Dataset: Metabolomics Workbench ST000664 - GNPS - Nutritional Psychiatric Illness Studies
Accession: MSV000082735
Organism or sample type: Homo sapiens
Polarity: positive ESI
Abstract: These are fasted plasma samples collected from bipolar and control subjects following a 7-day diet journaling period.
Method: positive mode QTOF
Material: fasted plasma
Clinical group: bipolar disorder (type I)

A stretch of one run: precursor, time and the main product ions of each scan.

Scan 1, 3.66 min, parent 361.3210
116.9685 91
163.0723 593
164.0769 108
167.0797 146
195.0354 152
195.0459 472
198.9564 119
240.9869 999
256.9981 361
259.0049 91
301.0397 98
301.0561 366
343.3093 913
344.1609 209

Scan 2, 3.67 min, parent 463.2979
104.9915 112
195.0407 21
329.2413 75
381.2953 999
403.2735 216
403.3039 41
430.0874 31
446.1227 24

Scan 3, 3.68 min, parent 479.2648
88.0771 74
116.9648 170
118.0978 128
195.0354 947
212.9982 403
314.9878 999
389.2446 78
396.9760 78
405.2189 872
405.2383 238
423.2194 324

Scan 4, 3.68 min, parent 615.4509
133.0819 52
195.0375 59
281.2521 75
282.2516 47
299.2443 33
318.2829 42
319.2261 38
421.2227 77
481.2193 300
495.2131 73
555.2542 999
555.3068 56
598.5269 35
606.9535 35

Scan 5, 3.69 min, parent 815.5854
323.2262 224
341.2400 35
397.2635 79
415.2728 43
457.2829 998
663.5204 92
681.5337 98
755.5635 460
815.5880 999

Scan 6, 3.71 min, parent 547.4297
59.0633 130
188.9825 57
195.0349 58
323.2320 81
324.2279 93
381.3264 61
399.2798 83
427.0079 207
487.2573 114
488.2636 115
488.2812 69
513.3372 243
513.3573 67
547.4258 999

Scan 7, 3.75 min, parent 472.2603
145.9810 96
206.0013 224
336.1862 32
338.1991 505
341.3092 340
341.3474 21
356.2042 95
356.2255 36
412.0497 61
412.2330 110
412.2520 90
454.2400 81
454.2583 97
472.2579 999

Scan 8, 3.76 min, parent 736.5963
323.2251 85
341.3047 98
342.3065 131
343.3094 61
359.3151 96
360.3181 173
361.3196 109
377.3459 83
378.2891 999
378.3436 61
415.2702 65
557.4417 941
557.9419 77
736.5930 176

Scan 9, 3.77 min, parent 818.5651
323.2250 186
341.2350 30
397.2613 68
415.2692 17
459.2874 15
460.2567 746
478.2677 25
663.5145 20
681.5304 30
755.5667 54
756.5674 38
818.5631 999

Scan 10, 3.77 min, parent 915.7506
378.2882 493
378.7878 29
557.2498 23
557.4410 999
557.9425 97
736.5931 233
737.0945 28
855.4891 35

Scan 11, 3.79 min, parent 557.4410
131.0020 45
223.0490 54
245.1592 93
323.2250 276
341.2368 31
341.3044 40
378.2898 999
378.7907 47
397.2593 27
415.2755 139
557.4434 647

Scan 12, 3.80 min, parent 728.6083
184.0701 121
237.1766 160
342.3020 110
370.1896 365
370.3013 999
381.2944 87
397.2515 89
397.2755 118
399.2753 89
399.3036 322
549.3472 313
549.4252 174
549.4517 412
549.4659 104

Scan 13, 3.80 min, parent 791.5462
323.2252 232
341.2342 36
341.2626 8
397.2632 121
415.2730 98
433.2386 77
489.3061 28
607.5039 11
663.5234 186
681.5297 244
755.5678 320
789.0070 7
791.5471 999

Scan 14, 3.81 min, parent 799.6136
175.0476 56
307.2431 30
323.2217 26
325.2677 26
399.2961 132
423.2957 37
441.0962 34
441.3064 999
647.5398 35
665.5568 207
681.5356 41
721.5615 25
739.5851 483
799.6104 436

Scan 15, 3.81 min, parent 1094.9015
377.3463 31
378.2900 233
378.3429 20
557.4418 999
557.9497 95
736.5957 344
737.0918 50
915.7493 77

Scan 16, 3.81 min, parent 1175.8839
323.2276 21
415.2726 35
457.2790 29
458.2889 35
663.5235 63
681.5291 58
755.5656 999
756.5687 21
757.5658 36
815.5923 28
816.5887 105
817.5947 148
1021.8246 32
1113.8801 88

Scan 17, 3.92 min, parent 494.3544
195.0335 20
322.3451 285
323.2275 20
340.3598 134
374.2718 42
420.3319 25
434.2423 20
434.2957 68
458.3071 21
459.3515 23
476.3441 89
476.3674 38
477.3037 30
494.3585 999

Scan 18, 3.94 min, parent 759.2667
59.0629 21
184.0742 51
185.0746 22
195.0344 70
310.9953 28
329.0027 69
353.0509 35
371.0538 999
401.1809 22
430.0874 26
565.0823 362
759.2740 519

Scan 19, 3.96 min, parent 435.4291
59.0615 45
83.0868 44
100.1132 999
195.0323 76
217.0172 83
256.9728 43
314.9874 384
323.2205 105
323.2441 67
326.3073 64
375.0195 70
375.2967 43
417.3718 240
435.4272 648

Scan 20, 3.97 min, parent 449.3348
59.0626 999
116.9701 58
152.9076 37
195.0381 124
196.0415 23
253.0850 34
255.0031 103
272.9825 47
368.3437 24
373.0950 32
389.2504 24
431.0159 74
431.3661 26
449.3392 866

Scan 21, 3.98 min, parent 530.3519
116.9694 165
195.0358 999
336.1275 30
336.2238 131
424.1739 34
495.2918 49
495.3798 61
513.3792 25
530.3566 114

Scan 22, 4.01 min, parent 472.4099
59.0623 999
100.1158 129
157.9720 61
173.0703 85
195.0363 68
206.0023 185
278.2586 54
338.2013 245
341.3004 52
387.3491 127
409.3976 294
413.2632 419
437.4045 380
455.3229 103

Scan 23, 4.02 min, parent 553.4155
59.0632 65
116.9682 117
195.0362 999
323.2283 204
433.0043 75
433.2367 169
457.2842 282
489.4740 69
493.2157 189
499.4570 61
509.0644 47
517.3226 59
535.3960 48
535.4760 72

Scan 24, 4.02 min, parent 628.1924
207.0325 53
223.0627 227
241.0762 27
266.9989 194
281.0507 206
297.0795 103
341.0162 177
355.0691 914
371.1014 999
389.1103 27
429.0871 176
445.1190 268
593.1559 87
628.1889 574

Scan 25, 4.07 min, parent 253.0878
59.0630 389
88.9375 28
114.9527 26
116.9684 679
134.9786 58
152.9891 25
195.0363 999
253.0894 111

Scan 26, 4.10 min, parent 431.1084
116.9683 189
134.9793 45
174.1485 42
175.1518 30
195.0357 634
237.0820 999
297.2800 98
298.2815 188
431.1083 98

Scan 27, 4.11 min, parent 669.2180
59.0626 201
195.0387 37
195.0576 15
440.9782 15
471.2831 8
547.2324 17
548.9644 61
548.9935 17
563.2194 9
565.2828 34
607.4166 36
618.0165 16
625.2502 36
669.2186 999

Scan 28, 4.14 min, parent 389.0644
116.9677 325
134.9787 36
152.9876 25
195.0357 999
371.0551 240
389.0616 92

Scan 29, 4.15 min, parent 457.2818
59.0647 52
232.9821 51
314.9901 270
323.2270 999
334.3219 78
341.2354 201
352.3277 73
396.9845 183
397.0037 55
397.2384 61
397.2637 73
397.2913 107
440.3495 177
457.2779 704

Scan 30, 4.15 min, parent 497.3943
59.0608 999
89.0626 371
133.0832 113
184.0699 467
284.1900 664
323.2150 530
377.2055 764
462.3991 423

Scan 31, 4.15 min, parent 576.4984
137.1309 50
217.0184 34
233.2390 38
261.2212 41
279.2321 581
375.3261 51
381.2718 44
411.3141 34
447.3320 38
475.3763 34
523.4528 121
541.4531 168
559.4698 999
576.4943 659

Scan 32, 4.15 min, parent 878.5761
415.1667 248
471.2410 979
471.2649 176
527.2913 868
581.2311 195
581.2459 999
637.2990 876
675.3572 351
693.3497 497
693.3851 284
731.4048 547
749.4133 997
749.4410 370
805.4879 230

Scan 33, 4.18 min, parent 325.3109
55.0620 202
59.0630 464
100.1099 170
116.9701 396
147.1338 165
162.9713 174
195.0352 999
195.0461 333
220.9733 949
238.0932 158
279.2635 171
280.0903 399
290.1769 174
308.2673 448

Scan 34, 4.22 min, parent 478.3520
88.0769 494
100.1141 217
195.0355 93
221.0851 116
267.0092 109
371.0947 114
396.3207 89
397.3533 89
401.3394 111
419.3682 197
443.3693 203
461.3450 111
461.3664 999
478.3470 948

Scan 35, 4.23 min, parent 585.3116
116.9692 100
134.9766 34
195.0357 999
371.0554 38
373.0543 54
423.3052 51
523.2869 23
568.4713 40
585.3189 139

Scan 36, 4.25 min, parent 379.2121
149.0221 393
172.9379 236
195.0325 119
196.9388 133
214.9536 999
217.0178 335
232.9664 173
256.9950 212
258.9410 122
258.9561 396
275.0050 282
279.0895 95
280.0972 127
318.9990 372

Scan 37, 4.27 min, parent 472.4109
59.0640 481
100.1172 48
195.0342 19
337.2425 114
472.4125 999

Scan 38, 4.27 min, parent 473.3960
59.0624 442
116.9711 212
195.0360 999
201.0459 28
237.0740 60
237.0881 90
279.0922 829
473.3931 459

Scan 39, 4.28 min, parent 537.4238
59.0633 267
59.0841 13
157.0190 21
195.0394 74
248.9034 9
281.0634 9
282.0526 65
337.2118 31
372.9539 11
417.1695 23
477.3167 73
537.4279 999

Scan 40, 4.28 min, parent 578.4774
95.0937 37
100.1137 36
279.2338 150
419.3384 179
449.3573 134
459.3813 47
461.3822 82
479.3733 251
479.3920 111
525.4606 69
543.4375 38
543.4701 208
543.5026 57
561.4830 999

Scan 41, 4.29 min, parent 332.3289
91.0571 114
119.0867 196
149.0625 468
150.0231 49
207.0409 95
212.2388 77
223.0670 40
240.2585 62
240.2723 154
274.0067 44
274.0202 44
279.2353 67
315.1833 353
332.3270 999

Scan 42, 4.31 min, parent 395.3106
59.0616 59
184.9429 14
195.0304 43
195.0402 29
201.0410 187
201.0530 29
232.9806 78
233.9858 70
293.9988 35
308.8549 18
335.0593 19
353.9370 58
378.3320 120
395.3105 999

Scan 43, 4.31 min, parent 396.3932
59.0629 319
71.0860 49
101.0602 93
113.1340 31
119.0716 49
145.0945 23
149.0228 999
249.0821 174
261.1522 31
264.2345 21
309.0423 23
351.2503 49
379.2093 343
396.3898 273

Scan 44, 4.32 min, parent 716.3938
119.0864 417
133.0662 92
285.1576 80
395.2096 126
431.2118 132
431.2378 115
497.1997 71
563.2838 226
565.3027 580
565.3292 76
699.3616 843
699.3870 294
699.5274 168
716.3975 999

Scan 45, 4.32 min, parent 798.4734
119.0845 23
184.0741 60
285.1873 24
411.0489 64
605.1030 35
699.3693 77
699.4005 56
736.2779 29
780.5515 59
798.4813 999

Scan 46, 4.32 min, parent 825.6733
117.0903 38
175.1324 70
233.1738 60
291.2159 37
349.2568 52
541.3936 999
808.6393 239
825.6774 641

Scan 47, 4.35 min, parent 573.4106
59.0619 238
116.9682 79
119.0841 50
161.1366 224
195.0387 695
237.0850 71
293.2130 79
411.0449 70
513.2980 342
513.3156 256
515.2641 104
556.4219 90
573.4078 999

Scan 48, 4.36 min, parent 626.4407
159.0804 54
196.0380 19
201.0966 38
219.0997 117
219.1732 37
237.0832 61
238.0809 18
275.1654 111
331.2369 107
385.1667 171
432.3893 21
441.2159 31
441.2398 54
626.4378 999

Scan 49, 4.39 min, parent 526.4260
89.0604 44
133.0677 31
133.0861 124
177.0927 146
177.1095 94
221.1423 45
283.1719 26
327.2027 385
508.4054 69
509.1808 34
509.1978 27
509.3900 33
509.4118 48
526.4271 999

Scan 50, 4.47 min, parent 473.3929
59.0626 981
116.9699 69
195.0366 661
201.0391 38
237.0815 231
279.0939 423
385.2011 31
413.2491 32
473.3947 999

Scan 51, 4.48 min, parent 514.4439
59.0586 24
83.0873 107
100.1127 868
113.0637 25
155.0684 58
323.2890 42
324.2360 56
419.3472 488
456.3833 33
479.3739 154
479.4150 68
514.4488 999

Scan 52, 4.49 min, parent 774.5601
184.0729 254
714.4727 14
756.5543 648
774.5562 999

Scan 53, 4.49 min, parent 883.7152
117.0914 36
175.1323 77
233.1747 63
291.2160 42
349.2553 42
599.4350 999
866.6896 326
880.8720 22
883.7140 819

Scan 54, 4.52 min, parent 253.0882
59.0629 370
88.9376 35
114.9529 33
116.9684 775
134.9787 50
152.9909 25
195.0363 999
253.0895 124

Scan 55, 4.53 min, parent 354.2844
59.0519 101
87.0429 48
103.0754 471
148.8880 80
163.1340 49
175.1337 307
232.9878 97
233.9879 94
273.2526 52
285.8944 54
294.0023 90
294.0169 54
337.2159 58
354.2815 999

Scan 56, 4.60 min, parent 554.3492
217.0170 999
355.0698 29
360.3160 34
360.3394 21
371.1062 29
554.3497 199

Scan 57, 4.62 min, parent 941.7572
117.0910 28
175.1317 59
233.1742 54
291.2178 34
349.2574 32
407.2979 30
657.4764 999
924.7303 269
941.7549 860

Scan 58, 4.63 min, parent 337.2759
59.0618 131
98.9723 92
143.1135 83
195.0352 289
201.0426 293
277.0120 77
277.0273 38
279.0959 999
279.1218 38

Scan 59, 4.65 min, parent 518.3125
100.1114 153
100.1213 45
133.0849 31
180.9789 77
195.0322 42
313.2628 48
324.2357 97
360.3242 887
458.2686 333
483.3758 66
500.4566 20
518.3115 999

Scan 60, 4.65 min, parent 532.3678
116.9685 124
134.9778 26
195.0360 999
532.3714 57

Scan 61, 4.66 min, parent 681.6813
59.0635 62
338.3387 23
344.3489 999
440.1951 25
496.2699 108
551.3265 47
552.3329 77
608.3864 85
621.3115 151
621.4342 22
664.4518 534
664.5547 32
681.6795 248

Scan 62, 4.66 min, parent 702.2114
207.0260 51
223.0622 209
267.0024 174
281.0475 255
297.0796 147
341.0161 389
355.0718 755
365.1373 47
371.1003 726
415.0332 43
429.0871 539
445.1196 429
667.1847 106
702.2168 999

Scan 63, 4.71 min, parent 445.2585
59.0626 55
164.9855 69
167.0716 33
179.0008 145
180.9783 21
194.9944 33
195.0354 27
247.0636 85
261.0769 23
341.0147 21
427.2507 999
427.3571 70
445.2558 90

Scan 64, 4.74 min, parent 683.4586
59.0624 253
460.4316 67
469.2435 68
500.4416 999
510.1950 124
561.2435 74
567.2913 75
579.2974 75
622.3022 156
622.3284 85
623.3057 398
624.4191 610
624.4451 548
666.4557 81

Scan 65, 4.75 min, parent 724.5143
100.1125 78
104.0849 34
119.0845 69
184.0735 999
336.2111 40
337.3131 30
338.3442 81
625.4040 115
628.3207 28
664.3478 28
664.3806 57
664.3967 28
664.4341 52
683.2291 748

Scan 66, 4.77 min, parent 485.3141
351.2578 999
369.2719 289
407.2981 74
425.0935 38
425.2934 440
485.3163 909

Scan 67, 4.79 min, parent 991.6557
59.0646 22
371.1767 55
371.2688 158
621.2964 114
621.3444 35
638.3213 36
643.3095 100
797.5582 53
955.6139 15
991.6593 999

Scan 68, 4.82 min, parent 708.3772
88.0770 106
453.1221 6
509.1826 18
565.2471 17
621.3074 146
708.3760 999

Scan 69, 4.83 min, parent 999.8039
117.0919 35
175.1327 68
233.1752 58
291.2147 40
349.2502 21
349.2674 28
407.3039 35
715.5198 971
982.7721 225
982.8346 33
999.7990 999

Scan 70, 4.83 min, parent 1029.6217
392.2819 26
409.1969 24
409.2540 24
565.2399 55
621.3082 501
622.3131 572
638.3352 96
639.3237 93
639.3470 97
643.2895 999
719.2710 32
967.2642 33
1029.6107 189

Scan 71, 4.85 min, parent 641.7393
281.1221 22
337.1865 20
455.1253 40
456.1275 39
511.1902 106
512.1899 195
567.2423 32
568.2524 168
624.3182 999
625.3121 27

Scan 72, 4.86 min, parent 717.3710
97.0766 320
184.0671 65
184.0799 65
264.2547 35
519.5066 170
699.5557 113
700.5546 85
717.3789 999

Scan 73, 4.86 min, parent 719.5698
124.9991 11
184.0730 449
465.3504 17
518.5068 10
659.2495 19
701.5459 38
717.2837 10
719.5645 999

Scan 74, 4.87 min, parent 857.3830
116.9684 25
195.0354 206
237.0824 999
622.3257 21
719.2587 29
719.2892 31
857.3869 466

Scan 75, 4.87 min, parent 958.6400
338.3009 22
338.3430 225
509.1805 88
565.2516 69
621.3079 999
958.6376 460

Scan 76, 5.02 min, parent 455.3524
117.0368 159
199.1120 20
232.9855 68
261.1099 41
311.0056 23
335.0532 61
351.0693 24
381.3156 53
395.3018 20
397.3276 147
399.3115 22
414.2729 26
438.3502 41
455.3546 999

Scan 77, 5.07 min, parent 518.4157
83.0857 38
100.1129 711
323.2307 83
356.3525 210
431.3615 145
432.3132 29
457.9961 30
460.4110 120
460.4367 90
483.4001 796
501.3726 281
501.4163 62
518.4161 999

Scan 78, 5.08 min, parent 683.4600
59.0628 55
195.0440 61
384.2473 47
427.0138 28
494.3821 30
494.4043 30
545.2707 80
567.2585 33
623.3015 56
623.3293 74
623.4368 43
666.3656 35
666.4448 124
683.4565 999

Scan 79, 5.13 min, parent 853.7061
117.0907 50
175.1334 80
184.0743 23
233.1733 80
291.2164 63
349.2593 47
541.3936 999
697.5197 23
835.5791 26
836.6777 337
853.7031 943

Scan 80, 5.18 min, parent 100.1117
53.0408 33
55.0571 999
83.0880 805
100.1144 562

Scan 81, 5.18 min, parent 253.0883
59.0630 371
88.9381 33
114.9521 26
116.9682 714
134.9781 58
152.9893 26
195.0364 999
253.0910 108

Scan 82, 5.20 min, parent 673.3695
59.0654 103
104.1138 411
133.0867 464
184.0741 820
195.0361 281
504.3791 603
520.3692 919
560.0558 953
615.5023 999
673.3748 348

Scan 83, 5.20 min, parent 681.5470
59.0629 50
433.1506 43
496.2666 75
498.4796 264
509.1802 32
565.2560 37
583.2485 34
608.3812 41
621.3043 117
622.4778 305
639.3008 36
639.3198 65
664.4554 214
681.5543 999

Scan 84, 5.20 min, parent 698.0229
146.9837 36
474.4741 26
514.4581 829
515.4617 217
636.4352 35
638.4490 999
639.4515 380
695.3102 27

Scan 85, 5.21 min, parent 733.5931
184.0735 338
675.5423 999
733.5952 127

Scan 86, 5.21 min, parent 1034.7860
514.4609 40
638.4601 213
697.5248 999
698.5117 36
698.5291 34
1034.7771 265

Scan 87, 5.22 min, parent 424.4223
59.0628 999
89.0592 59
133.0899 24
149.0270 77
221.1345 41
239.1507 86
406.3246 42
407.2959 56
407.3405 155

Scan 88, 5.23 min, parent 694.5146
458.4272 124
474.4584 75
474.4936 32
492.4768 71
579.5380 989
621.3311 29
636.4612 29
646.6957 30
654.3978 34
654.4135 37
664.9797 72
677.4366 129
692.3142 69
694.5216 999

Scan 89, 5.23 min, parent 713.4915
59.0651 38
162.9571 262
184.0737 695
444.2258 270
475.2588 97
503.2779 150
503.2995 437
530.3932 51
530.4566 77
654.4185 999
660.5528 86

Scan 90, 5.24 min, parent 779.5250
184.0701 90
514.4432 12
514.4624 52
574.4929 13
638.4481 228
697.4880 48
697.5197 426
717.4800 21
719.2686 46
721.6627 28
748.0357 29
748.5028 14
776.5034 51
779.5352 999

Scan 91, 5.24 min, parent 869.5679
184.0728 284
481.4013 20
675.4420 24
675.5380 999
697.5042 22
856.5850 27
869.5579 125
